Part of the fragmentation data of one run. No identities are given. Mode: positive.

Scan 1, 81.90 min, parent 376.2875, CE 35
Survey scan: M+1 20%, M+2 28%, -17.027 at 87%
121.990 14 | 129.049 8 | 169.068 8 | 326.394 17 | 328.381 16 | 341.243 100 | 359.118 54 | 361.194 6

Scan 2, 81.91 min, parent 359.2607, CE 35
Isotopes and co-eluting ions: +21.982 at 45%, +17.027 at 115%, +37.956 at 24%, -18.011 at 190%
205.043 7 | 247.142 6 | 251.187 23 | 265.306 12 | 323.382 7 | 328.387 4 | 341.289 100 | 344.021 5

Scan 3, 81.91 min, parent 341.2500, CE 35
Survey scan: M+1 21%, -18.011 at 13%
307.120 7 | 325.341 100

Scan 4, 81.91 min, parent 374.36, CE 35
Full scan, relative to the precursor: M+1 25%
205.156 21 | 231.207 17 | 248.879 19 | 281.895 27 | 312.224 100 | 339.398 27 | 343.072 57 | 358.442 12

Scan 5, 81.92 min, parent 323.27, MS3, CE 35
106.942 5 | 114.910 6 | 121.156 13 | 130.914 4 | 133.304 8 | 134.933 7 | 143.099 7 | 149.048 12 | 150.843 5 | 153.226 7 | 154.941 10 | 156.927 5 | 161.285 6 | 162.937 5 | 165.128 6 | 169.124 15 | 171.304 7 | 172.941 11 | 183.037 22 | 185.393 6 | 186.963 4 | 195.107 6 | 209.314 6 | 221.220 5 | 239.058 4 | 241.083 5 | 243.065 5 | 245.396 24 | 247.300 56 | 253.254 17 | 267.409 8 | 287.213 20 | 295.314 4 | 303.302 4 | 305.347 100

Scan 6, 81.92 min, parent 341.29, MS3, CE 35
111.014 4 | 117.931 5 | 121.065 9 | 135.123 9 | 149.138 6 | 153.178 17 | 169.053 4 | 173.064 21 | 188.945 9 | 200.969 6 | 212.939 6 | 233.212 22 | 243.218 6 | 246.949 23 | 251.271 8 | 285.286 4 | 298.429 4 | 305.243 7 | 321.483 6 | 322.789 12 | 323.434 100

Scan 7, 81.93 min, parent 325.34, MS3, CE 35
108.906 6 | 169.094 5 | 171.126 10 | 181.064 7 | 185.121 9 | 247.320 32 | 279.115 7 | 307.347 100

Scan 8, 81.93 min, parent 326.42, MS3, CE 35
282.560 100

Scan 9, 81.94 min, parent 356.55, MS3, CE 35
106.011 94 | 194.182 100 | 294.436 82 | 338.449 78

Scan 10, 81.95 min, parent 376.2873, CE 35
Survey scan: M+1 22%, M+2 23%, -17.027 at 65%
159.080 5 | 164.935 5 | 179.189 11 | 187.145 6 | 197.124 6 | 198.011 5 | 235.204 6 | 260.716 4 | 262.982 6 | 307.374 4 | 326.785 46 | 330.862 10 | 332.892 4 | 334.794 5 | 339.262 18 | 340.169 6 | 341.353 82 | 357.291 76 | 358.736 100

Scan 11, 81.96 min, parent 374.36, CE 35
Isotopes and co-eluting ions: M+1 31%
153.050 9 | 326.315 100 | 359.894 7

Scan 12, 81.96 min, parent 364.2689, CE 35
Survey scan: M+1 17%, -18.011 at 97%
111.059 10 | 112.923 7 | 125.164 14 | 147.009 7 | 151.099 37 | 153.190 11 | 161.062 7 | 177.105 8 | 179.025 7 | 181.195 7 | 185.184 15 | 191.054 6 | 193.043 4 | 194.211 9 | 202.959 6 | 231.823 4 | 235.018 7 | 237.047 26 | 245.072 5 | 274.241 32 | 305.250 35 | 323.391 11 | 328.259 20 | 329.208 9 | 333.173 33 | 334.106 12 | 336.302 6 | 346.225 100 | 347.122 85 | 348.255 13

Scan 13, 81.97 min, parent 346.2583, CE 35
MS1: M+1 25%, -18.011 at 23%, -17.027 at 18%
133.072 8 | 147.097 11 | 149.105 11 | 153.135 18 | 162.985 9 | 169.026 8 | 171.105 21 | 173.014 11 | 177.073 15 | 179.121 24 | 189.158 7 | 191.004 9 | 193.228 10 | 199.164 14 | 208.806 10 | 223.221 9 | 227.233 22 | 235.061 50 | 237.089 12 | 238.988 6 | 247.186 8 | 251.284 10 | 253.127 43 | 275.255 47 | 279.260 51 | 293.284 58 | 297.173 31 | 300.180 9 | 310.301 25 | 311.107 64 | 315.191 46 | 319.261 5 | 323.331 15 | 328.121 100 | 329.049 51 | 337.208 7

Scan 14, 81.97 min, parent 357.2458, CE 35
209.043 8 | 251.290 17 | 265.239 4 | 341.219 100

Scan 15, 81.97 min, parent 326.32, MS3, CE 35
316.678 100

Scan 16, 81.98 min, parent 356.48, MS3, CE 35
106.046 5 | 312.408 34 | 338.589 100

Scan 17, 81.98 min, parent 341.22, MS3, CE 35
119.046 71 | 173.129 21 | 183.020 39 | 187.025 66 | 228.860 34 | 233.199 100 | 263.481 43 | 271.150 56 | 273.208 95 | 313.449 62 | 323.466 73

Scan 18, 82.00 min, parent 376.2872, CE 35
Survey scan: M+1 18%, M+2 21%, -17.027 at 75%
120.973 7 | 173.122 10 | 177.030 4 | 327.383 100 | 334.773 5 | 341.347 77 | 353.356 9 | 358.815 44 | 359.715 4 | 367.250 7

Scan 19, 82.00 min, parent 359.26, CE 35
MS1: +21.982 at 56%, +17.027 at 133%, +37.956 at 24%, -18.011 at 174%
251.273 16 | 265.231 15 | 331.199 4 | 341.246 100

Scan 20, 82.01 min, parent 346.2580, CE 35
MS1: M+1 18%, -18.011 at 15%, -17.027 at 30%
121.026 15 | 132.845 21 | 151.160 19 | 152.853 13 | 155.089 21 | 157.155 11 | 160.954 25 | 162.971 14 | 176.904 12 | 183.219 17 | 185.008 9 | 187.186 12 | 188.941 12 | 197.208 22 | 199.077 10 | 200.791 13 | 209.135 9 | 216.978 39 | 222.764 11 | 239.079 29 | 251.052 13 | 252.310 16 | 253.036 14 | 254.884 18 | 268.900 9 | 270.272 12 | 273.698 23 | 275.149 84 | 279.324 63 | 293.322 71 | 315.024 77 | 315.684 10 | 318.347 17 | 327.652 45 | 329.192 100 | 337.216 24

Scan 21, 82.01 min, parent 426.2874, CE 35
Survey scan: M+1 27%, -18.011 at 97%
145.028 40 | 242.892 31 | 255.162 32 | 277.282 14 | 281.161 30 | 282.941 43 | 333.247 25 | 336.983 12 | 354.193 52 | 359.399 48 | 390.416 58 | 407.967 100 | 411.226 30

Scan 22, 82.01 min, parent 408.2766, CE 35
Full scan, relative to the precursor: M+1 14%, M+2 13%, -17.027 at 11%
133.007 5 | 243.084 5 | 256.005 7 | 265.281 22 | 301.191 7 | 327.364 5 | 341.272 100 | 359.232 17 | 382.425 7 | 390.222 46 | 391.196 31

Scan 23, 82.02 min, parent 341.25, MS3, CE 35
107.127 9 | 121.072 7 | 134.571 4 | 136.820 7 | 141.340 9 | 149.277 14 | 158.917 19 | 163.041 9 | 164.938 6 | 173.211 13 | 187.380 7 | 191.159 11 | 192.878 6 | 213.074 18 | 233.287 10 | 239.274 8 | 247.166 28 | 251.208 13 | 271.336 5 | 287.330 5 | 297.715 11 | 305.165 18 | 313.320 20 | 323.422 100

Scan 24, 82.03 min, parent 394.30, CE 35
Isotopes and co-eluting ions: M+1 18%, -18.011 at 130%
149.908 33 | 200.121 19 | 225.993 24 | 296.149 35 | 345.172 32 | 358.344 26 | 362.993 100 | 366.303 40

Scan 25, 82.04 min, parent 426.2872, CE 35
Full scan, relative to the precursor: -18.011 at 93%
160.797 9 | 162.842 7 | 173.023 11 | 243.082 8 | 281.088 8 | 290.684 12 | 332.379 19 | 365.800 7 | 385.476 4 | 408.006 100 | 408.910 34 | 417.144 4

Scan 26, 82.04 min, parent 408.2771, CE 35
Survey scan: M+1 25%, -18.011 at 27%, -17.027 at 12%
165.048 7 | 185.049 5 | 223.208 4 | 243.155 14 | 265.310 6 | 285.185 8 | 287.010 10 | 323.388 38 | 331.111 5 | 341.196 64 | 341.813 15 | 343.221 16 | 354.740 6 | 362.423 7 | 367.010 6 | 373.013 26 | 377.146 4 | 381.393 4 | 390.306 100 | 391.473 23 | 398.739 9

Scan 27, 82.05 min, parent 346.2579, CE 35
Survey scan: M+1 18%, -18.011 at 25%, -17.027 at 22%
109.024 15 | 126.869 6 | 152.856 9 | 157.127 11 | 159.121 10 | 163.136 4 | 165.075 10 | 168.927 4 | 177.027 17 | 193.063 6 | 195.118 5 | 197.201 5 | 205.252 11 | 207.249 9 | 210.136 8 | 211.088 5 | 223.186 17 | 230.927 9 | 235.144 48 | 239.285 12 | 240.904 9 | 249.861 9 | 251.204 16 | 268.790 5 | 275.262 39 | 276.272 6 | 279.288 14 | 293.276 9 | 297.186 4 | 312.354 6 | 315.299 28 | 328.073 85 | 329.091 100

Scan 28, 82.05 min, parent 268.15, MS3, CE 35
212.079 100 | 252.228 6

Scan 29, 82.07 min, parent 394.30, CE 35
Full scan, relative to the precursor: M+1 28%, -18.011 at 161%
149.197 21 | 188.993 38 | 229.075 22 | 245.216 15 | 257.219 4 | 305.109 12 | 322.308 12 | 340.271 15 | 341.412 100 | 344.710 26 | 345.335 10 | 347.239 6 | 363.652 15 | 376.202 95

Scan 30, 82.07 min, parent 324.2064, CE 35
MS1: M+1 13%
268.152 100

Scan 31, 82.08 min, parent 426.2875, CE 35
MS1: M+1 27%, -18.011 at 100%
133.116 10 | 139.016 5 | 170.865 5 | 175.156 4 | 192.126 5 | 231.188 11 | 248.304 4 | 273.726 4 | 281.078 16 | 322.078 8 | 339.031 5 | 357.182 6 | 358.962 5 | 364.327 10 | 368.068 9 | 381.016 5 | 384.932 22 | 389.205 5 | 395.003 5 | 408.338 100 | 417.265 13

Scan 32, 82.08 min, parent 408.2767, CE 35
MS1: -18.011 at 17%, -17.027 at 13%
241.175 15 | 341.365 52 | 358.931 14 | 372.919 70 | 388.821 65 | 390.192 100 | 390.821 38 | 391.681 14

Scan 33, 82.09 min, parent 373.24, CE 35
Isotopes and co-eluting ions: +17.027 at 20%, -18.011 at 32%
228.081 5 | 243.278 6 | 265.288 20 | 279.246 33 | 281.274 10 | 327.164 4 | 342.024 13 | 355.204 100 | 358.184 9

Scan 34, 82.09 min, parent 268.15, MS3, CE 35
212.057 100 | 252.111 6

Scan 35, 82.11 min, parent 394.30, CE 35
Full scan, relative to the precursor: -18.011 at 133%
213.096 8 | 223.099 22 | 229.183 13 | 243.282 25 | 271.181 29 | 320.060 16 | 323.316 100 | 341.392 98 | 350.242 14 | 353.361 20 | 363.190 13 | 374.313 40 | 376.327 78 | 377.219 76

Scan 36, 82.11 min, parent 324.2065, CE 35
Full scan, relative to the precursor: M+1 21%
268.199 100

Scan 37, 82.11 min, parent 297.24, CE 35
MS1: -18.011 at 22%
237.113 5 | 239.103 8 | 243.020 8 | 261.046 7 | 279.143 100

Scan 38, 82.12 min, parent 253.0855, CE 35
96.971 4 | 120.974 6 | 127.101 10 | 129.032 12 | 150.972 41 | 153.034 4 | 180.132 8 | 193.169 5 | 199.174 8 | 210.909 8 | 217.059 34 | 223.141 4 | 225.217 17 | 235.162 100 | 238.204 8

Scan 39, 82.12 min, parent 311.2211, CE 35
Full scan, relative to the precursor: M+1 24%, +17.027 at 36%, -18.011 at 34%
195.069 4 | 253.061 7 | 268.971 5 | 275.268 10 | 293.069 100

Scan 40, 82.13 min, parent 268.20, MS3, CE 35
212.072 100 | 252.360 6

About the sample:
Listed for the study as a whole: food metagenome, blank sample
Instrument: LTQ-FT (Thermo Fisher Scientific)
Run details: organism: food metagenome; food: Lactic acid bacteria beverages
Project: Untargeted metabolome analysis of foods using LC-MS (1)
